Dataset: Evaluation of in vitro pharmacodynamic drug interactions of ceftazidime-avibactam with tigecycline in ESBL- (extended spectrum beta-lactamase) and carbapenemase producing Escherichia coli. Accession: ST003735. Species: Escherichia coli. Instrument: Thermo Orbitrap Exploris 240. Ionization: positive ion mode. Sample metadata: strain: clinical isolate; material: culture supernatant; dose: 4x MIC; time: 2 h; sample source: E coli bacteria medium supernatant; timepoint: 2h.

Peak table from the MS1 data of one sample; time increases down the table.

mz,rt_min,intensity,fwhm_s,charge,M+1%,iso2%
515.3266,1.03,1.0e6,6,-,-,-
681.4513,1.03,9.9e5,14,1,46,-
327.2104,1.03,9.2e5,16,-,-,-
378.2133,1.03,8.3e5,18,-,-,-
201.1232,1.03,8.0e5,18,-,-,-
246.1826,1.03,7.6e5,13,-,-,-
548.2837,1.03,7.4e5,7,-,-,-
302.2071,1.03,6.5e5,17,-,-,-
679.4362,1.03,6.4e5,12,-,-,-
414.2345,1.03,6.4e5,16,-,-,-
268.1290,1.03,5.7e5,14,-,-,-
314.2071,1.04,4.2e6,19,1,15,-
643.4379,1.04,4.0e6,7,1,37,-
242.1861,1.04,3.5e6,21,-,-,-
394.2333,1.04,2.6e6,9,1,18,-
560.4010,1.04,2.3e6,9,1,35,-
350.2046,1.04,2.1e6,15,1,23,-
318.2020,1.04,1.8e6,14,1,19,-
354.1786,1.04,1.7e6,15,1,19,-
366.1786,1.04,1.4e6,18,-,-,-
665.4198,1.04,7.6e5,7,-,-,-
461.2425,1.04,7.0e5,9,-,-,-
337.2230,1.04,6.7e5,17,-,-,-
173.1283,1.04,6.1e5,17,-,-,-
179.1177,1.04,6.1e5,12,-,-,-
87.0996,1.04,5.9e5,14,-,-,-
536.3047,1.04,5.6e5,11,-,-,-
169.0970,1.04,5.4e5,24,-,-,-
338.2046,1.06,2.7e6,11,1,17,-
199.1439,1.06,2.2e6,19,1,13,-
336.1915,1.06,1.3e6,20,1,21,-
631.4380,1.06,1.1e6,9,1,39,-
263.1424,1.06,9.0e5,13,-,-,-
641.4221,1.06,6.5e5,15,1,45,-
653.4206,1.06,5.6e5,8,1,47,-
269.1857,1.06,5.1e5,5,-,-,-
88.1119,1.11,6.0e5,32,-,-,-
243.1894,1.11,5.2e5,19,-,-,-
90.0548,1.14,2.4e6,44,-,-,-
544.3697,1.14,7.1e5,16,1,44,-
172.0967,1.17,5.4e5,38,-,-,-
155.0813,1.20,1.7e6,21,1,9,-
594.3971,1.28,5.8e5,25,1,33,-
118.0861,1.32,2.5e6,3,-,-,-
120.0806,1.32,1.1e6,14,-,-,-
228.1705,1.34,5.5e5,35,-,-,-
251.1597,1.37,5.1e5,3,-,-,-
132.1017,1.38,5.6e6,6,-,-,-
304.2996,1.38,3.2e6,30,-,-,-
332.3309,1.41,6.6e6,30,1,26,4
354.2385,1.43,1.2e6,5,-,-,-
315.2275,1.43,8.4e5,5,-,-,-
347.2325,1.43,6.2e5,5,-,-,-
251.1585,1.45,5.1e5,16,-,-,-
340.2227,1.46,5.7e6,5,1,18,-
370.2697,1.46,3.0e6,5,1,21,-
297.2169,1.46,1.8e6,5,1,16,-
380.2540,1.46,6.0e5,5,-,-,-
341.2068,1.46,5.8e5,5,-,-,-
362.2046,1.46,5.6e5,5,-,-,-
378.1786,1.46,5.5e5,4,-,-,-
305.3029,1.48,7.7e5,30,-,-,-
400.2803,1.48,6.7e5,5,-,-,-
283.2012,1.48,6.4e5,5,-,-,-
301.2118,1.49,2.8e6,7,1,15,-
327.1912,1.49,1.3e6,5,-,-,-
398.2282,1.49,5.4e5,5,-,-,-
282.1809,1.51,2.0e6,4,1,15,-
252.1474,1.51,8.4e5,21,-,-,-
313.1544,1.51,5.6e5,6,-,-,-
154.0861,1.52,5.4e6,19,1,10,-
356.2541,1.52,3.5e6,5,1,17,-
325.1755,1.52,2.2e6,4,1,15,-
195.1126,1.52,2.2e6,5,1,12,-
467.3225,1.52,1.7e6,5,1,30,-
365.1856,1.52,1.5e6,4,-,-,-
386.2646,1.52,8.1e5,5,-,-,-
368.2541,1.54,4.5e6,4,1,23,-
331.2013,1.54,3.8e6,5,1,20,-
144.1018,1.54,3.7e6,5,-,-,-
287.1963,1.54,3.2e6,5,1,18,-
268.1654,1.54,9.1e5,5,-,-,-
112.1119,1.54,6.9e5,5,-,-,-
191.1541,1.55,4.9e6,4,1,10,-
243.1702,1.55,3.1e6,4,-,-,-
363.2276,1.55,2.1e6,5,1,20,-
453.3068,1.55,2.0e6,5,1,23,-
312.1915,1.55,2.0e6,5,1,14,-
311.1599,1.55,1.8e6,5,-,-,-
294.1809,1.55,1.5e6,5,-,-,-
181.1334,1.55,1.3e6,4,-,-,-
397.2119,1.55,1.3e6,4,-,-,-
372.2490,1.55,1.2e6,4,-,-,-
349.2118,1.55,1.0e6,5,-,-,-
339.1703,1.55,8.0e5,4,-,-,-
316.1652,1.55,7.5e5,4,-,-,-
335.1962,1.55,7.3e5,6,-,-,-
235.1188,1.55,6.9e5,34,-,-,-
179.1541,1.55,6.0e5,4,-,-,-
362.2069,1.55,5.9e5,4,-,-,-
269.1857,1.55,5.5e5,6,-,-,-
195.1226,1.55,5.2e5,6,-,-,-
275.1423,1.57,6.5e6,5,-,-,-
172.0426,1.57,6.0e6,4,-,-,-
178.0684,1.57,5.7e6,4,-,-,-
192.1018,1.57,5.1e6,4,-,-,-
261.1232,1.57,4.5e6,4,-,-,-
213.1233,1.57,4.4e6,4,1,14,-
177.1385,1.57,2.6e6,3,-,-,-
323.1422,1.57,2.0e6,4,-,-,-
273.1808,1.57,1.8e6,10,-,-,-
202.0862,1.57,1.7e6,3,-,-,-
370.2336,1.57,1.3e6,4,-,-,-
187.1228,1.57,1.2e6,3,-,-,-
239.1389,1.57,1.2e6,10,-,-,-
402.2384,1.57,9.2e5,5,-,-,-
167.0814,1.57,7.1e5,4,-,-,-
384.2490,1.57,6.9e5,5,-,-,-
392.2157,1.57,6.5e5,4,-,-,-
167.1178,1.57,6.2e5,8,-,-,-
288.2894,1.57,6.0e5,6,-,-,-
295.1629,1.57,5.8e5,4,-,-,-
319.1688,1.57,5.8e5,6,-,-,-
336.2279,1.57,5.7e5,3,-,-,-
277.1544,1.57,5.4e5,4,-,-,-
163.1229,1.58,1.2e6,10,-,-,-
106.0497,1.58,5.5e5,8,-,-,-
86.0599,1.60,6.7e5,6,-,-,-
243.1491,1.62,2.0e6,6,1,14,-
373.1968,1.62,9.8e5,6,1,26,-
171.1127,1.62,7.9e5,5,-,-,-
603.3594,1.63,2.9e6,4,1,33,-
280.1654,1.63,1.7e6,6,-,-,-
381.1631,1.63,1.5e6,5,-,-,-
397.1369,1.63,1.2e6,5,-,-,-
341.1705,1.63,1.2e6,4,-,-,-
686.3968,1.63,6.6e5,6,1,37,-
587.3281,1.63,5.4e5,4,-,-,-
243.1702,1.65,2.5e6,5,-,-,-
494.8113,1.65,7.5e5,5,-,-,-
257.1495,1.66,4.4e6,6,1,14,-
271.1651,1.66,3.5e6,6,-,-,-
329.2069,1.66,2.9e6,5,-,-,-
416.2390,1.66,2.8e6,5,-,-,-
297.1807,1.66,9.1e5,4,-,-,-
279.1323,1.66,8.8e5,6,-,-,-
589.3797,1.66,7.7e5,6,-,-,-
501.2917,1.66,7.3e5,6,-,-,-
169.0970,1.66,7.1e5,7,-,-,-
355.1651,1.68,6.6e6,3,-,-,-
344.2178,1.68,5.6e6,4,1,21,-
552.3387,1.68,5.4e6,4,-,-,-
315.1912,1.68,4.9e6,4,-,-,-
343.1865,1.68,3.8e6,3,-,-,-
414.2597,1.68,3.0e6,4,-,-,-
345.2019,1.68,2.7e6,4,-,-,-
402.2233,1.68,2.6e6,5,-,-,-
293.1490,1.68,2.3e6,5,-,-,-
600.3604,1.68,2.3e6,5,-,-,-
312.1916,1.68,2.1e6,5,-,-,-
402.2383,1.68,1.9e6,3,-,-,-
349.1757,1.68,1.7e6,6,-,-,-
363.1913,1.68,1.7e6,5,-,-,-
411.2602,1.68,1.6e6,6,-,-,-
329.1705,1.68,1.6e6,7,-,-,-
313.1755,1.68,1.5e6,5,-,-,-
400.2441,1.68,1.4e6,4,-,-,-
420.2491,1.68,1.4e6,4,-,-,-
172.0967,1.68,1.3e6,5,-,-,-
404.2179,1.68,1.2e6,4,-,-,-
425.2757,1.68,1.2e6,3,-,-,-
386.2076,1.68,1.1e6,4,-,-,-
406.2335,1.68,1.1e6,4,-,-,-
430.2548,1.68,1.1e6,4,-,-,-
323.1600,1.68,1.1e6,4,-,-,-
372.1914,1.68,1.0e6,4,-,-,-
354.2023,1.68,1.0e6,4,-,-,-
285.1808,1.68,1.0e6,6,-,-,-
228.1229,1.68,9.6e5,3,-,-,-
378.2015,1.68,8.9e5,4,-,-,-
442.2546,1.68,7.7e5,4,-,-,-
471.2809,1.68,7.6e5,6,-,-,-
464.2386,1.68,7.6e5,5,-,-,-
397.2443,1.68,7.4e5,5,-,-,-
214.1073,1.68,7.0e5,3,-,-,-
450.2230,1.68,6.2e5,7,-,-,-
310.1760,1.68,5.2e5,6,-,-,-
197.1283,1.69,6.9e6,4,-,-,-
324.1916,1.69,6.2e6,4,-,-,-
225.1233,1.69,5.8e6,4,1,10,-
183.0916,1.69,5.3e6,4,-,-,-
72.0807,1.69,5.2e6,6,-,-,-
247.1110,1.69,5.1e6,4,-,-,-
291.1337,1.69,5.0e6,4,-,-,-
328.1865,1.69,4.9e6,5,-,-,-
390.2022,1.69,4.7e6,4,-,-,-
485.2604,1.69,4.6e6,4,-,-,-
211.1076,1.69,4.4e6,5,-,-,-
295.1108,1.69,3.8e6,3,-,-,-
261.0902,1.69,3.5e6,4,-,-,-
